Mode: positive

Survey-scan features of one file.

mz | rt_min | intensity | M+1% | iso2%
258.873 | 11.94 | 9.1e0 | - | -
507.295 | 11.94 | 9.1e0 | - | -
410.347 | 11.95 | 1.9e1 | - | -
401.284 | 11.96 | 3.6e1 | - | -
704.512 | 11.96 | 1.5e1 | - | -
139.984 | 11.97 | 4.6e1 | - | -
130.967 | 11.97 | 2.1e1 | - | -
101.510 | 11.97 | 9.7e0 | - | -
186.961 | 11.97 | 3.2e1 | - | -
145.954 | 11.97 | 1.2e1 | - | -
112.957 | 11.97 | 8.1e0 | - | -
261.228 | 11.98 | 9.1e0 | - | -
322.293 | 12.00 | 1.1e1 | - | -
139.989 | 12.01 | 4.4e1 | - | -
182.965 | 12.01 | 2.3e1 | - | -
313.236 | 12.01 | 1.5e1 | - | -
158.963 | 12.02 | 5.5e1 | - | -
284.901 | 12.02 | 8.1e0 | - | -
141.963 | 12.03 | 6.3e1 | - | -
241.883 | 12.03 | 2.1e1 | - | -
572.432 | 12.04 | 3.0e1 | - | -
112.517 | 12.04 | 2.5e1 | - | -
555.412 | 12.04 | 9.1e0 | - | -
489.144 | 12.04 | 8.1e0 | - | -
143.957 | 12.05 | 3.1e1 | - | -
528.413 | 12.06 | 3.9e1 | - | -
101.505 | 12.06 | 1.0e1 | - | -
497.334 | 12.07 | 4.6e1 | - | -
423.334 | 12.08 | 2.7e1 | - | -
529.405 | 12.08 | 1.7e1 | - | -
484.381 | 12.09 | 5.5e1 | - | -
115.967 | 12.09 | 2.7e1 | - | -
313.241 | 12.10 | 3.7e1 | - | -
223.989 | 12.10 | 1.4e1 | - | -
459.320 | 12.10 | 1.1e1 | - | -
542.430 | 12.10 | 1.0e1 | - | -
424.360 | 12.11 | 5.3e1 | - | -
445.311 | 12.11 | 4.9e1 | - | -
158.960 | 12.11 | 4.6e1 | - | -
423.328 | 12.11 | 3.4e1 | - | -
